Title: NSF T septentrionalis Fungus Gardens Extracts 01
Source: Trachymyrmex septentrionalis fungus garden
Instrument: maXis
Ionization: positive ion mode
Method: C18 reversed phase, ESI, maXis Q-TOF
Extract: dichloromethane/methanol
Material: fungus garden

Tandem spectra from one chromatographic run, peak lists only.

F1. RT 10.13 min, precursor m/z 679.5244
391.2602:999 465.3324:808 595.4632:562 679.5264:506 335.2004:441 279.1333:266 410.2750:251 353.2011:230 521.3878:229 596.4736:225 551.3381:224 522.3970:188 392.2613:178 567.3981:161 306.2766:146 466.3370:144 677.4479:121 354.2022:120 385.3026:118 336.1969:116 251.1359:108 523.4002:107 403.3162:104 437.3364:104 677.4167:92 562.5000:90 457.2826:89 335.3161:88 236.2106:85 336.0858:85 280.1300:84 647.4933:82 209.1193:81 321.2779:81 367.3012:81 514.2925:81

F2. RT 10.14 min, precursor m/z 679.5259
391.2572:999 465.3307:683 595.4636:658 551.3345:476 679.5264:424 335.1983:423 353.2073:312 392.2656:270 483.3362:261 521.3887:258 233.1272:222 466.3322:210 596.4638:199 514.1454:182 677.4820:181 623.3868:151 515.1525:146 486.1483:142 280.1374:132 410.2791:131 349.2893:129 377.3130:124 409.2657:121 348.1765:116 308.1107:113 568.3302:113 376.3211:111 437.3262:110 187.1473:106 300.2847:105 333.1862:105 325.2186:103 405.0692:100 569.3325:100 397.3476:93 441.2549:91

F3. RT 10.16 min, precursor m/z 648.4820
646.2536:999 378.2323:528 286.1445:411 406.2201:185 350.1552:172 190.1248:150 648.4761:131 265.1758:129 304.1533:117 177.0941:114 245.1162:110 178.0867:108 536.3617:105 490.3543:100 323.1757:97 257.2242:95 310.2064:91 337.2370:90 226.1273:89 305.1739:84 295.1970:79 435.3027:79 379.2303:76 256.0179:76 193.1177:75 332.2225:72 241.1991:68 246.1179:67 322.1668:64 646.3670:64 333.1462:61 518.3363:61 276.1698:60 202.1340:58 360.2126:58 201.1290:56

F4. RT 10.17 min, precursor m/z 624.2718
568.2092:999 624.2729:930 361.1367:450 512.1502:351 569.2073:302 362.1438:163 418.2087:151 417.1996:137 622.0266:97 513.1624:95 570.2216:90 257.2219:76 327.1668:65 271.1090:63 305.0714:62 511.2599:61 255.2171:54 380.0595:50 569.2991:50 514.1412:47 379.1481:46 621.4248:42 346.1660:41 378.2498:40 285.0106:39 287.0651:39 477.3682:38 327.2525:37 345.1810:35 217.0585:35 213.9765:34 345.1589:31 541.3991:31 392.2852:31 436.2883:31 215.1778:30

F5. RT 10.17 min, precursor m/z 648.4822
646.2530:999 378.2269:569 286.1415:242 406.2205:215 257.2245:209 322.1659:201 360.2139:171 304.1548:167 245.1161:155 241.1941:145 648.4907:145 379.2334:141 490.3451:109 227.1095:103 287.1440:97 407.2247:97 263.1246:85 190.1222:72 361.2189:72 305.1647:72 337.2298:72 350.1684:66 536.3600:65 310.2083:61 434.2924:59 338.2409:59 351.1626:59 537.3461:55 303.2277:53 279.2277:49 323.1731:48 201.1625:46 470.3542:45 337.2849:43 462.2827:43 208.1343:42

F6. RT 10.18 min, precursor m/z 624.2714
624.2715:999 568.2108:773 512.1512:371 305.0785:288 569.2103:286 345.1619:197 570.2177:164 361.1419:151 513.1572:145 417.1959:125 362.1396:110 622.0244:82 257.2248:80 512.2268:75 418.1108:72 621.4341:68 303.2336:67 571.2130:67 221.2316:66 606.3701:63 401.2390:62 460.3441:58 589.2913:58 234.1112:56 568.2725:56 258.2276:55 293.2183:55 429.1930:55 351.2975:53 249.2464:51 323.1905:51 193.1196:50 402.2298:50 267.2060:49 418.2032:49 516.2812:49

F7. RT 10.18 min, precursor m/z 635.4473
635.4529:999 633.4324:430 523.3295:255 521.3147:178 339.2914:73 522.3127:62 633.3829:57 411.1982:53 579.3934:52 340.2877:42 409.1798:37 467.2632:37 578.3760:36 597.4326:34 465.2345:33 434.1187:31 486.1733:30 342.2043:29 291.2234:29 523.4658:28 198.0773:28 207.1301:28 248.2448:27 259.0808:26 309.2170:26 376.2816:26 524.3342:26 257.2267:25 288.1075:24 574.5200:23 336.1615:23 473.0739:23 168.0040:22 242.0744:22 520.6622:22 487.4385:21

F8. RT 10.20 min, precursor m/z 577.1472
410.1605:999 187.1125:290 243.1742:282 411.1628:267 354.0974:182 382.1662:113 412.1591:95 215.1814:74 577.1437:67 261.1307:63 188.1172:63 355.1027:45 244.1768:40 201.1650:30 229.1605:28 356.0954:27 216.1804:23 383.1693:22 251.0467:19 173.1299:17 396.1432:14 262.1340:11 340.0893:11 379.1932:10 575.4635:10

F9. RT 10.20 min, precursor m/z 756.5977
276.2683:999 184.0735:405 300.2888:212 558.5221:212 277.2718:198 259.2423:154 396.3478:152 294.2787:130 560.5351:88 559.5255:85 576.5325:79 301.2947:57 366.3388:45 247.2406:42 378.3354:40 282.2818:39 397.3521:35 577.5363:32 185.0793:30 260.2478:29 546.5278:26 561.5368:24 278.2785:23 264.2673:23 547.5210:22 738.5890:16 338.3070:15 390.3352:15 203.1773:14 233.2265:13 380.3517:12 340.2801:12 456.3356:12 342.2958:11 248.2422:11 379.3322:11

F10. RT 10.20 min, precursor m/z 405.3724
405.3753:999 181.1221:259 251.1999:227 223.1672:178 209.1482:122 188.1517:108 225.1676:105 294.2481:105 279.2256:98 239.0614:93 368.1285:93 307.2632:89 167.1072:87 403.2175:84 230.1492:83 322.2240:75 189.1623:73 250.2485:71 388.2748:70 349.3030:68 321.2843:65 182.1227:63 195.1367:56 305.2877:47 273.2245:37

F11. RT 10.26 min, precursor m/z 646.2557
646.2536:999 350.1556:204 378.2274:148 304.1556:136 286.1453:125 322.1686:110 217.1195:102 490.3517:87 193.0504:85 406.2196:72 276.1559:70 462.2871:70 535.3130:70 434.2917:64 643.5350:62 229.0753:61 245.1154:61 257.2267:57 303.2262:53 263.1312:52 363.2513:48 198.0924:48 388.2696:48 397.1461:47 331.1056:45 550.4942:45 345.3028:45 244.1314:43 518.3485:43 546.3336:43 587.4360:43 190.1187:43 213.0755:41 362.2739:41 537.3285:41 644.4540:40

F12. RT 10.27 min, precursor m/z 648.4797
646.2544:999 322.1690:327 535.3165:225 190.1217:221 286.1434:213 257.2333:186 304.1532:152 303.2261:150 475.3024:145 490.3592:140 536.3315:140 211.0609:130 276.1588:119 360.2137:113 245.1146:112 406.2265:105 293.1886:96 378.2210:89 587.4403:89 229.0689:87 216.1423:84 221.1225:83 377.1989:83 346.2504:82 317.1742:78 371.0708:78 173.1352:77 193.0500:76 361.2127:75 295.2589:74 537.3362:73 232.1684:72 310.2804:71 322.2245:71 239.0912:68 269.0992:68

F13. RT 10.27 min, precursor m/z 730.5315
730.5264:999 239.0902:818 257.1024:407 237.0743:324 294.1310:261 728.5253:222 477.3185:196 558.3676:167 589.5483:161 240.0939:156 238.0756:140 560.2695:136 593.3727:133 211.0941:124 294.2048:124 309.1017:122 255.0859:120 209.0838:118 590.5158:114 478.3300:110 299.1187:109 359.2313:105 312.1483:103 318.1392:103 591.5575:97 478.2812:85 575.5128:80 191.0701:79 241.0976:79 452.3317:79 257.0315:77 671.4885:76 276.0415:73 341.2303:73 618.3949:73 182.0810:73

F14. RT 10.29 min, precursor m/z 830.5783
830.5740:999 770.5501:242 828.5551:130 827.6034:84 288.1698:62 771.5630:57 297.1336:54 658.4217:51 718.4434:45 828.6246:43 449.2255:38 335.1679:37 352.1889:35 203.1107:35 451.2742:33 661.4505:33 315.1472:32 495.3674:32 597.4854:31 599.4925:31 353.2578:30 506.3018:30 242.1563:30 332.1577:30 405.3232:29 728.4976:29 334.1604:28 367.2402:27 542.7188:27 249.1118:26 303.2331:26 391.2120:26 642.4495:26 419.2389:25 286.1621:25 811.1496:25

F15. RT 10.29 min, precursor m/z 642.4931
202.0705:999 229.0701:783 211.0575:542 193.0505:493 296.1918:444 427.2261:422 253.0664:391 398.3188:354 212.0612:303 211.1474:281 268.1947:258 314.1911:256 230.0692:236 428.2110:232 361.2797:215 557.4634:192 248.2453:188 220.0757:174 263.2361:164 426.3274:163 474.2053:161 556.4615:157 235.1330:150 365.3127:148 337.2063:146 215.1780:144 230.0990:144 239.0536:144 408.3118:144 246.0784:139 362.3393:135 295.1535:131 478.2133:130 558.2766:130 339.2782:128 587.4297:128

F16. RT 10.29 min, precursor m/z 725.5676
560.2681:999 294.1348:820 561.2664:378 248.1317:238 312.1458:210 266.1378:184 244.1346:142 452.3289:138 723.5325:135 616.3870:134 337.1395:118 685.4254:112 495.2677:108 249.1615:105 356.1146:99 392.2965:97 276.1168:91 295.1393:90 250.1406:86 722.5378:82 666.5392:81 230.1297:78 290.1458:76 346.2672:74 685.9000:74 330.1483:73 504.1899:72 246.1479:69 277.1204:69 555.4192:69 237.0852:68 336.1508:67 535.4434:67 337.1793:63 357.1139:62 187.1008:60

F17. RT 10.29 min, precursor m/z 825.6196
334.1645:999 352.1755:670 335.1700:338 288.1591:194 353.1779:182 332.1510:175 295.1165:151 316.1508:146 350.1599:145 480.3297:138 260.1645:136 187.1432:96 337.2737:96 277.1054:94 823.6149:91 306.1783:89 346.2681:85 679.4753:82 270.1461:78 272.1606:75 386.2118:73 768.5403:69 304.1527:67 331.2177:66 462.2846:66 215.1053:65 273.1187:65 822.5971:64 482.3335:62 299.1273:59 491.2903:58 276.2667:56 643.5450:56 481.3275:56 305.1390:55 530.4428:55

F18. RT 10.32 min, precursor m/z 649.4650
649.4639:999 647.4498:256 537.3327:147 213.0756:118 535.3217:62 425.2169:58 229.0683:41 538.3425:32 304.1553:31 477.3256:31 589.4502:29 478.3129:28 587.4364:27 647.2610:27 360.2137:25 214.0942:25 539.3448:24 378.2251:24 195.0647:23 351.2971:23 193.0471:22 327.2643:22 211.0632:20 647.5167:20 335.2515:20 237.1576:20 322.1654:19 503.3428:19 286.1422:19 324.2936:18 432.3139:18 371.2257:18 596.2692:17 335.2209:17 536.3356:17 545.0829:17

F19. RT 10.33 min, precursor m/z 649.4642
649.4631:999 537.3405:370 647.4493:321 213.0773:172 535.3235:112 589.4383:77 538.3416:68 477.3167:46 185.0793:44 590.4410:43 195.0641:39 536.3297:37 647.2740:35 322.1665:34 476.3076:31 295.1390:31 423.1968:31 257.2261:30 317.1648:27 425.2262:25 378.2718:22 373.1281:22 241.2095:21 392.0221:21 539.3507:20 167.9972:20 387.1766:20 478.3381:20 335.2160:19 256.2317:19 202.0729:19 587.4347:19 205.1202:18 211.0625:18 405.0531:18 277.2253:18

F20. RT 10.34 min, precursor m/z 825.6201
334.1638:999 352.1750:948 529.3658:240 316.1515:175 473.3087:175 335.1666:173 530.3716:157 288.1573:136 306.1674:135 353.1757:113 509.2619:108 332.1454:98 474.3063:95 755.4898:86 455.2845:85 350.1550:83 823.5803:75 354.1909:68 622.3960:68 399.2252:63 511.2812:59 821.5344:57 336.1698:56 472.2968:56 202.1064:54 307.1689:48 823.6708:48 627.4384:46 661.4484:44 510.2534:43 343.3490:42 770.5614:42 561.3453:42 306.1994:41 311.1130:41 471.2962:41

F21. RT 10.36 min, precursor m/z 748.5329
748.5327:999 745.5383:720 744.5364:579 746.5383:423 688.5045:361 605.5447:337 733.5250:278 606.5451:228 685.5250:194 689.5152:157 604.5449:154 554.4055:130 691.4855:128 352.1730:123 253.1062:118 593.3876:118 607.3810:116 734.5253:112 265.2669:105 607.5583:103 603.5294:101 576.3999:99 251.0951:92 735.5332:87 413.1622:84 572.4002:84 577.5157:83 577.3904:82 637.3882:82 521.3000:81 636.4095:77 667.5380:77 691.5399:76 204.1769:74 266.2574:74 594.3938:73

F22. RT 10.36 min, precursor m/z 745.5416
745.5399:999 601.5076:611 600.5072:448 684.5221:297 742.5226:277 743.5327:261 605.5499:255 603.5226:237 308.1484:219 577.1481:206 688.5115:171 666.5293:165 606.5454:139 411.1644:131 685.5144:127 599.5120:122 253.1006:104 604.5433:104 632.4046:97 442.1445:85 208.2004:84 572.3914:84 689.5101:82 578.1487:81 573.3845:79 413.1734:75 262.1431:69 409.7805:67 630.4032:67 244.1372:65 551.3517:63 667.5609:62 322.3125:62 309.1572:61 308.1146:59 186.1273:58

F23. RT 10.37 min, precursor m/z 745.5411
745.5413:999 600.5046:402 308.1514:286 601.5092:251 684.5165:196 742.5111:171 688.5114:167 605.5463:159 632.4151:141 411.1691:139 743.5327:128 578.1502:121 412.1717:112 577.1498:101 442.1267:99 602.5107:95 606.5447:93 603.5315:92 253.1050:74 572.3876:70 685.5099:70 305.1683:63 599.4992:56 427.1388:55 443.1304:54 666.5251:54 686.5138:52 460.2577:51 184.0768:45 604.5331:45 424.2656:44 382.2252:43 397.3805:42 444.1418:42 733.5380:42 687.4753:42

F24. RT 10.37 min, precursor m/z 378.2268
296.1416:999 215.9595:788 378.2298:697 212.0532:623 232.0699:578 277.1547:568 212.1069:541 363.2143:532 168.0009:440

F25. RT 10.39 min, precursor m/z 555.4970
291.2434:999 305.1143:362 387.1961:203 390.3085:187 299.0576:176 306.1134:175 388.1933:173 355.0622:160 209.1623:142 292.2502:119 362.2847:119 233.1584:114 355.2993:107 320.2444:105 280.2800:104 302.2103:100 341.1889:98 261.0569:94 293.1265:93 282.2885:92 244.9988:90 552.5515:90 262.2269:88 251.1903:85 408.3104:85 239.2338:83 522.4045:82 362.1931:79 205.1923:78 275.1367:76 469.2767:76 401.3147:75 357.2202:72 444.3141:72 271.0380:69 245.2251:67

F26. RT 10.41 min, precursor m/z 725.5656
250.1454:999 308.1516:397 294.1321:308 208.1351:297 326.1587:291 382.2200:269 377.3186:240 452.3399:231 425.2685:214 666.5189:209 340.2112:204 251.1459:200 512.3525:190 262.1425:180 290.1324:180 234.1509:177 722.5445:168 392.2982:157 309.1589:132 368.2064:132 205.0860:129 403.2729:129 354.2332:125 723.5130:120 554.4114:119 495.2536:110 415.3156:108 193.0693:105 480.3379:105 352.2469:104 280.1572:103 671.4496:101 251.0914:99 470.3414:99 513.0883:99 600.5105:98

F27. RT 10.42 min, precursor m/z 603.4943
603.4927:999 287.2386:940 601.3404:677 321.2391:350 201.1657:273 185.1365:213 435.3194:194 486.9533:194 601.4463:194 191.1501:179 193.1319:178 305.1834:166 348.3374:166 362.2909:166 333.2173:164 379.2578:164 322.2613:161 268.1161:159 289.2461:154 167.9963:151 231.1904:151 315.2321:149 362.1891:144 378.1941:144 405.2310:144 583.5023:141 600.5086:139 434.1542:136 303.2371:134 393.3469:131 251.0015:124 299.1947:124 506.2384:124 434.1915:121 442.3050:121 586.4933:121

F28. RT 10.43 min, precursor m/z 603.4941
603.4974:999 601.3409:892 287.2368:543 257.2288:383 321.2463:296 433.2546:233 601.4447:204 491.4376:167 180.0943:165 601.4863:163 552.8642:150 204.1169:148 255.2335:143 231.1846:141 434.3278:140 299.2310:138 225.1075:136 247.2014:135 324.2353:126 600.4467:126 304.2273:123 310.3077:123 219.1221:121 332.0225:119 233.1875:117 267.1338:117 601.5260:117 435.3317:114 601.2867:114 282.2482:112 364.3643:112 217.1208:109 288.2357:109 400.2633:109 575.6052:109 428.0638:107

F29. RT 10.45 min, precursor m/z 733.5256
719.5084:999 593.3750:800 345.1756:760 733.5310:735 731.5340:706 569.3143:615 467.2344:573 595.4744:571 173.1337:522 327.2312:494 283.2617:473 594.3904:463 255.2128:451 592.5395:440 363.1914:423 327.0704:398 453.2104:381 243.1882:370 608.3867:358 591.5391:349 589.5120:344 306.1299:309 603.4617:269 678.4753:267 481.3884:260 421.3338:253 164.0107:248 579.3604:246 675.4688:236 698.4488:236 251.1411:227 256.2158:220 418.3342:220 185.0798:213 310.9912:201 196.0723:199

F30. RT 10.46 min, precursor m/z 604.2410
332.0226:999 602.3390:253 601.3230:237 601.5282:207 333.0332:174 334.0208:162 379.2429:130 227.1378:126 547.3549:122 332.0740:118 243.2124:115 459.3792:115 187.1481:113 289.2523:113 335.0074:113 602.5082:105 601.4904:100 201.1649:99 490.3309:97 294.1571:93 301.2197:89 321.2270:84 283.2047:83 356.1064:81 182.0995:79 334.2003:79 602.5451:79 303.0753:77 491.1824:77 488.3434:76 587.5068:73 600.5206:73 283.2605:71 310.3160:71 265.2471:70 303.2286:70

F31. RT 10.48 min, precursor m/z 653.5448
264.1231:999 262.1077:583 282.1326:255 544.3658:207 220.0980:195 236.1286:139 192.1373:133 263.1115:130 265.1279:93 218.1179:77 191.1049:67 225.0701:63 190.1217:62 219.1227:50 238.1081:49 237.1279:44 596.3820:43 220.1358:41 419.2596:39 252.2715:37 651.4771:36 193.0856:35 302.1000:30 234.1176:30 281.1306:27 280.1186:26 327.0943:26 333.2597:26 637.3506:25 209.0852:24 373.0878:24 182.0058:24 304.2612:24 347.2224:24 256.1229:23 204.1031:23

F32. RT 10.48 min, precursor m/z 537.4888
282.2794:999 252.2693:211 535.2854:148 219.2094:138 262.2557:138 362.3612:133 535.5026:131 174.1009:126 281.2242:123 237.0411:120 251.0522:119 329.2502:114 233.2299:113 265.2795:113 368.1300:113 236.2135:110 411.1521:110 207.2213:109 256.2591:103 411.1771:100 459.0305:100 371.8432:99 364.1862:98 264.2697:96 517.3510:92 453.1512:89 219.1700:87 226.1543:85 281.2966:82 193.0106:81 224.0180:81 534.5077:81 535.3908:81 181.1763:78 221.2271:75 267.1207:74

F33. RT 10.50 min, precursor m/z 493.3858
381.2590:999 493.3879:544 269.1300:157 382.2647:147 433.4367:58 408.3165:57 288.8045:55 274.0583:53 351.1837:46 307.1429:45 447.2981:45 360.3244:43 408.2294:43 270.1449:42 220.1490:40 436.2701:38 287.1632:36 365.1239:35 392.3025:33 233.1134:32 381.4426:32 237.1645:32 454.8247:31 475.4705:31 268.2789:31 324.1425:29 382.9273:29 490.4391:28 215.1201:28 363.3044:26 326.1866:26 491.3193:22 491.4474:22 491.7439:15

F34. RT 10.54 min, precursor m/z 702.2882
535.2999:999 536.3018:421 461.2747:141 355.0730:138 561.4998:138 463.2474:120 537.3005:116 464.2551:114 282.2888:113 529.2812:89 264.2652:86 359.0312:80 465.2578:74 517.3004:72 220.1348:71 337.2303:67 418.2809:67 699.4435:67 208.0178:66 290.2505:65 384.2531:65 534.2661:65 406.0374:63 266.1430:61 433.2780:61 193.1127:60 685.3870:60 176.0647:59 225.0106:59 644.6032:59 453.2209:58 225.0426:57 253.0467:57 452.2003:57 265.2517:55 531.2905:55

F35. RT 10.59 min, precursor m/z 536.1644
299.0619:999 359.0280:319 225.0388:314 282.2756:244 301.0637:227 344.9775:210 281.0731:205 300.0623:201 415.0243:175 281.0502:161 282.0506:149 326.9658:145 533.4942:125 341.0159:121 268.2613:119 225.0789:118 228.0260:113 262.2549:108 355.0641:108 268.3188:105 282.0833:104 299.3026:96 393.2097:95 222.0938:92 223.0556:85 327.9630:83 235.1873:79 283.2775:77 327.1973:76 395.2466:76 371.0937:75 266.0311:74 227.0422:73 284.2646:71 324.9749:71 350.1672:71

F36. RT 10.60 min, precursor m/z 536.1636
299.0614:999 344.9739:372 300.0640:347 359.0303:237 281.0507:222 415.0325:217 282.2790:197 346.9735:122 282.0540:118 326.9605:107 416.0353:106 251.0459:105 283.0476:98 221.0855:84 345.9753:79 223.0650:72 283.2778:67 224.0664:60 225.0404:50 239.0967:44 301.0398:42 299.2973:41 315.1045:39 533.4972:39 258.1437:38 250.2154:37 341.0253:36 324.9780:35 444.3742:35 248.9839:34 534.4958:34 206.1845:34 223.0335:34 362.0219:34 269.0362:33 281.3010:33

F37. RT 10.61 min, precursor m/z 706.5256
691.4833:999 706.5286:894 692.4865:648 594.4005:344 177.0902:327 337.2386:316 193.1182:310 575.4995:310 565.3506:309 265.2111:301 265.1734:235 453.2099:229 596.3891:229 563.4971:208 279.1739:203 703.4960:200 204.1844:199 579.3651:194 550.3971:192 704.4739:189 429.3249:188 220.1352:185 411.3204:176 492.3268:174 454.2153:171 395.3067:162 293.2168:153 329.0829:153 341.0298:150 562.5016:148 444.2452:147 561.3892:147 257.2257:145 241.1526:139 303.2364:139 441.3517:139

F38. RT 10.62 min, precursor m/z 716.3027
549.3183:999 550.3247:517 433.2852:423 713.4635:406 577.5159:282 573.4848:240 443.2761:228 575.4992:209 574.4934:191 551.3102:181 714.4621:180 578.5260:169 576.4927:147 191.0291:144 531.3011:126 237.0764:110 461.2952:110 464.2466:103 369.2671:94 547.3028:88 462.2882:86 279.2362:85 444.2801:81 360.0214:78 359.1057:76 264.2643:75 363.1903:73 289.2879:71 237.2197:70 239.2372:70 418.0575:70 314.2137:69 434.2983:66 290.2281:62 362.1307:62 309.2635:60

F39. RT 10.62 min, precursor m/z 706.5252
691.4785:999 265.1739:683 706.5338:661 692.4845:539 550.4127:473 337.2327:413 565.3483:337 193.1215:300 376.2880:278 566.3466:276 295.1748:269 357.0701:267 429.3339:245 579.3657:232 317.1975:227 285.2298:225 247.1480:196 290.2164:196 412.3654:196 299.3154:191 497.3819:191 575.5051:186 177.0804:180 296.2076:177 578.3454:173 250.9526:168 266.1741:166 690.7007:165 519.3852:163 328.0836:160 703.4785:160 438.3017:158 580.3484:158 604.4478:158 276.1808:156 704.6191:156

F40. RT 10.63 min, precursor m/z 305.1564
305.1567:999 258.8859:150 223.1463:130 188.0912:119 257.2316:110 220.1921:103 192.8679:102 256.8847:102 302.8004:97 216.1089:93 253.9137:93 233.9009:85 238.8772:76 244.0866:72
